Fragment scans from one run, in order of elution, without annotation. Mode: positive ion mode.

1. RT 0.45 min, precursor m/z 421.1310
70.065	4
84.967	4
129.101	5
139.972	5
140.068	15
215.987	5
258.092	5
421.131	100

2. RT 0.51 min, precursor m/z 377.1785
72.082	1
84.082	3
86.097	2
88.956	1
90.081	2
129.102	3
167.207	2
180.035	2
180.159	2
200.089	19
201.094	6
250.188	2
377.179	100

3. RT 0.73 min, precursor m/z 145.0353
72.081	14
84.960	10
86.097	8
97.008	8
112.112	3
122.020	100
145.036	6

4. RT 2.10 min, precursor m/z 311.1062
55.055	4
87.109	5
211.054	30
220.848	6
311.107	100

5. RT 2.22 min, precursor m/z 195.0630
58.066	28
61.064	5
84.960	8
106.146	4
107.049	6
126.021	5
135.044	100
136.048	17
138.066	16
195.064	6

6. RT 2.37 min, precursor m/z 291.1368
102.038	14
128.053	100
241.300	5
273.127	27

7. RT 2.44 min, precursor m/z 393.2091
70.066	13
72.081	11
86.097	16
114.061	6
254.731	6
393.209	100

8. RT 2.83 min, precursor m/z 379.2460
54.982	7
70.066	7
86.097	12
91.868	7
120.045	22
146.097	7
167.213	8
187.145	16
239.111	8
276.902	8
379.247	100

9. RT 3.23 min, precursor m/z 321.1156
55.055	6
83.086	5
108.080	5
162.068	35
168.102	5
172.089	7
173.097	8
180.102	6
185.133	6
186.104	44
187.075	8
199.112	17
200.119	5
213.127	37
214.135	100
241.053	31
241.122	90
242.130	28
258.126	9
261.160	6
265.090	35
279.105	6
293.121	68
294.124	8
321.115	53

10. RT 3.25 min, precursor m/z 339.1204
75.027	25
126.092	6
150.891	5
168.102	4
339.120	100

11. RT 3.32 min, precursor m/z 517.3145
70.066	8
110.071	21
187.934	4
213.133	6
225.135	31
280.150	4
299.979	4
448.975	5
517.319	100

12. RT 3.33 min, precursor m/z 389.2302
65.927	3
84.082	3
95.050	3
119.086	3
134.097	11
159.116	3
353.247	11
371.259	7
389.231	100

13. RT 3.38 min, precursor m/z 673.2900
271.145	5
285.160	5
343.166	35
344.173	100
345.176	11
469.258	3
673.289	6

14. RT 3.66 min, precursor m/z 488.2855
110.072	8
178.098	27
180.102	3
184.108	7
196.108	100
197.112	3
488.290	21

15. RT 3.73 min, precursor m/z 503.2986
55.004	3
58.020	4
85.030	4
86.097	4
128.825	4
184.890	5
246.959	5
361.141	6
485.289	8
492.442	5
503.294	100

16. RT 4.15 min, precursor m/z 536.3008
396.074	6
536.301	100

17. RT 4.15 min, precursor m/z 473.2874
69.071	8
95.086	12
101.876	7
107.086	8
109.101	8
121.102	11
133.101	8
159.116	7
201.165	9
222.782	8
241.191	7
373.354	9
455.274	9
473.283	100

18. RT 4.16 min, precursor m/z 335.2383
69.071	9
81.070	9
95.086	11
97.066	8
105.070	8
107.086	11
109.101	10
121.102	16
123.118	7
145.101	12
147.117	12
155.086	6
157.101	12
161.132	6
166.069	7
169.102	6
171.117	7
173.095	6
175.113	6
191.106	7
195.117	6
209.133	22
210.113	13
213.164	7
221.132	6
227.143	15
235.148	8
253.159	12
317.226	20
335.238	100

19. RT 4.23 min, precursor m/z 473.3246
52.025	6
75.874	5
81.070	8
83.982	5
95.086	6
107.086	7
109.102	12
123.117	7
129.046	6
133.102	9
135.117	7
141.052	5
141.907	5
147.117	8
175.112	6
180.102	10
185.133	6
197.133	7
455.322	6
473.329	100

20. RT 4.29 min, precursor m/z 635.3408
140.068	16
148.073	21
202.084	41
203.091	4
204.063	12
206.079	16
327.168	18
331.123	5
331.163	100
332.167	7

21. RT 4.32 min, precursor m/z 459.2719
67.055	6
69.071	8
80.025	6
81.071	15
84.903	6
93.071	7
95.086	16
96.858	6
97.102	8
105.070	10
107.086	15
109.101	14
118.838	7
121.102	11
131.086	7
133.101	10
146.059	6
157.102	10
159.117	12
164.798	6
173.133	8
255.037	6
275.166	7
329.173	14
330.740	7
405.473	7
423.290	9
459.266	100

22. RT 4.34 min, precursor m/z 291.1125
289.097	100
291.113	74

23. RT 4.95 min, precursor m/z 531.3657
67.064	4
74.899	4
309.139	4
345.241	10
353.857	5
361.234	6
363.247	5
379.244	8
447.312	5
531.371	100

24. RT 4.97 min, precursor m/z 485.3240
59.979	5
91.865	5
93.903	5
95.086	6
107.086	7
109.101	8
137.923	5
173.132	5
227.801	6
467.273	11
481.756	6
485.324	100

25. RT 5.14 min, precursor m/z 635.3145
180.102	3
224.059	24
242.071	10
254.071	5
331.134	13
343.139	6
349.144	100
350.147	9
361.144	6
367.155	44
368.157	4
372.159	5
385.143	9
456.219	9
510.227	13
635.315	4

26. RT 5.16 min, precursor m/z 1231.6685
224.060	12
242.070	5
331.132	9
349.144	100
350.147	6
367.155	44
368.159	4
372.159	3
385.143	11
456.217	6
510.229	12
635.308	4

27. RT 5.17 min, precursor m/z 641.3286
212.066	35
224.066	100
225.069	5
315.168	20
337.150	63
338.154	5
349.149	12

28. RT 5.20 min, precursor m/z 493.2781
80.925	6
153.092	7
181.887	6
315.281	8
394.397	7
437.923	7
475.266	25
493.275	100

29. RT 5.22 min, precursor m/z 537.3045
222.112	7
400.019	8
519.295	16
537.301	100

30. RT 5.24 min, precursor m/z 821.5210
54.990	4
116.006	6
254.985	8
271.982	7
429.234	11
447.242	100
448.245	26
449.247	12
465.254	9
496.496	7
784.568	8

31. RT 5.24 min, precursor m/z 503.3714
66.904	6
123.872	6
127.003	6
219.090	6
279.204	7
503.372	100

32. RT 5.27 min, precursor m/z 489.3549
68.989	5
69.071	6
81.070	6
95.086	9
95.110	5
114.056	6
121.962	5
132.107	6
418.304	8
427.316	7
489.360	100

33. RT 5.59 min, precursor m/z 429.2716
69.071	13
75.027	6
81.071	13
83.086	7
93.070	9
95.086	17
107.086	9
109.101	13
118.037	5
123.117	6
133.102	7
135.081	9
135.117	5
145.101	7
147.117	8
149.096	16
149.134	7
159.117	12
175.112	7
189.127	9
215.180	6
376.704	5
429.272	100

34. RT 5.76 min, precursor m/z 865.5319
80.948	100
82.946	10
437.262	16
473.240	33
474.241	4

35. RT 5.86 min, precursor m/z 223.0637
56.966	16
66.945	11
69.071	13
95.086	23
109.101	11
121.101	13
162.135	15
223.064	100

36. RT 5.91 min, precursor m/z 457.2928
66.033	30
69.071	33
81.071	80
83.011	33
95.086	79
105.071	36
107.086	62
109.102	45
112.034	34
121.101	50
133.102	56
135.118	47
147.117	36
149.097	100
149.133	47
166.965	31
265.307	38
439.323	57

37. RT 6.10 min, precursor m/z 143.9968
56.966	14
62.930	6
70.013	10
79.019	76
84.960	100
88.024	63
89.027	3
97.008	6
97.029	6
102.971	27
103.956	4
120.024	3
120.965	4
120.981	12
121.966	30
122.019	51
128.062	4
134.012	7
135.008	3
138.992	4

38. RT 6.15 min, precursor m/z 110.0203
67.055	26
72.938	4
77.999	4
81.071	9
87.005	100
88.005	12
90.948	5
96.010	21
97.010	14
105.004	4

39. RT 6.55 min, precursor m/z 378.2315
179.070	10
243.091	20
261.101	13
319.195	29
337.205	100
338.209	8
355.216	67
356.220	6
378.232	5

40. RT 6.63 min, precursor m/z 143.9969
56.966	11
62.930	6
70.013	10
79.019	100
84.960	64
88.024	97
97.029	6
97.102	3
102.971	15
103.956	4
116.972	3
120.965	6
120.981	8
121.966	51
122.020	22
134.013	4

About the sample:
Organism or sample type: Rattus norvegicus
Instrument: Q Exactive
Method: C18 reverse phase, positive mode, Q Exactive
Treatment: control diet
Sleep: sleep deprivation
Strain: Sprague Dawley
Material: feces
Time: time point 3
Extract: methanol-water methanol-water (1:1)
Latitude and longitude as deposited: 42.06 N, 87.67 W
Data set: ONR Primary - Stool and Plasma
Accession: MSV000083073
